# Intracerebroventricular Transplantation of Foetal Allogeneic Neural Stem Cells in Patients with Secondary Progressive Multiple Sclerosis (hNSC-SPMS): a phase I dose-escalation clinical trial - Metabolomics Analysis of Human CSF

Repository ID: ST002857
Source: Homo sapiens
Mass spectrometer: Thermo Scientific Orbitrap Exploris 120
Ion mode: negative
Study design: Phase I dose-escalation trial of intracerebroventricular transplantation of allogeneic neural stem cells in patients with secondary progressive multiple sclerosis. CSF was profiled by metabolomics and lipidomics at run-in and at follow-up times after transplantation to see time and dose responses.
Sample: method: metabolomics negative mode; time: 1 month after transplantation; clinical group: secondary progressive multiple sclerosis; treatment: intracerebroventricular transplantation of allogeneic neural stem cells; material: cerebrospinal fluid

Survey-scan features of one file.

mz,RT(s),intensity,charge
113.022,44,4.0e6,-
116.973,44,2.2e6,-
450.980,45,2.6e6,1
368.977,45,2.4e6,1
410.987,45,6.6e6,1
532.983,45,3.0e6,-
680.958,45,2.4e6,1
328.984,45,4.5e6,1
181.009,45,1.2e7,-
492.991,45,5.1e6,-
598.955,47,2.3e6,-
516.952,47,1.5e6,1
762.961,48,1.6e6,-
286.974,50,2.2e6,1
204.971,50,3.3e6,1
130.087,54,2.1e6,1
187.010,82,1.4e6,-
201.026,82,6.0e6,-
217.003,105,3.1e6,1
235.974,105,2.3e6,-
234.976,105,1.9e6,-
203.083,106,2.2e6,1
187.007,108,3.1e6,1
167.020,108,2.1e6,-
246.950,109,6.2e6,-
248.080,110,5.4e6,2
171.103,110,1.8e6,1
161.046,110,3.9e6,1
179.057,110,3.6e6,1
187.134,110,2.3e6,1
227.041,111,3.8e6,-
299.044,112,2.0e6,1
299.099,112,9.2e6,1
285.083,112,4.8e6,1
447.134,112,1.7e6,-
239.078,112,2.6e7,1
181.036,112,1.9e6,-
275.054,113,4.3e6,1
240.077,113,2.6e6,-
242.176,113,7.9e6,1
321.120,113,1.7e6,1
261.098,113,3.4e6,1
366.984,115,2.4e7,-
241.039,115,1.7e7,-
348.974,115,8.9e6,-
242.038,115,2.4e6,-
243.036,115,1.8e6,-
287.044,115,1.5e6,-
182.988,115,2.5e8,1
112.986,115,7.5e7,1
132.992,115,1.1e7,-
243.010,115,9.5e6,-
228.994,115,3.9e6,-
277.016,115,2.8e6,-
277.184,115,3.7e6,1
165.041,116,2.1e8,1
225.062,116,5.2e7,1
166.040,116,2.2e7,1
239.060,116,2.0e7,1
149.010,116,1.3e7,1
141.017,116,5.6e6,1
226.062,116,5.5e6,-
211.046,116,5.0e6,-
240.059,116,2.8e6,1
261.098,116,9.6e6,1
321.120,116,2.4e6,-
307.104,116,1.9e6,-
297.153,116,7.0e6,1
223.028,117,1.2e8,1
241.039,117,3.3e7,1
224.028,117,1.8e7,1
265.148,117,1.7e7,1
299.026,117,5.9e6,1
242.038,117,5.6e6,1
277.016,117,2.8e6,-
305.031,117,1.9e6,-
287.044,117,1.6e6,-
143.108,117,8.2e7,1
305.215,117,3.0e6,1
211.095,117,3.0e6,-
291.200,117,2.4e6,1
221.121,118,1.4e7,1
311.169,118,1.8e7,1
309.174,118,3.5e6,1
353.200,119,2.1e6,1
325.184,119,1.6e7,1
150.002,120,1.7e7,1
421.227,120,8.9e6,1
293.179,120,4.2e6,-
215.165,120,2.4e6,1
149.061,120,1.5e6,1
177.077,120,6.5e6,1
317.037,120,3.6e6,-
353.014,121,1.7e6,-
377.058,121,1.6e6,1
339.200,121,9.4e6,1
293.176,121,2.3e6,1
343.213,121,1.4e6,1
299.026,121,3.7e6,1
301.060,122,2.0e6,-
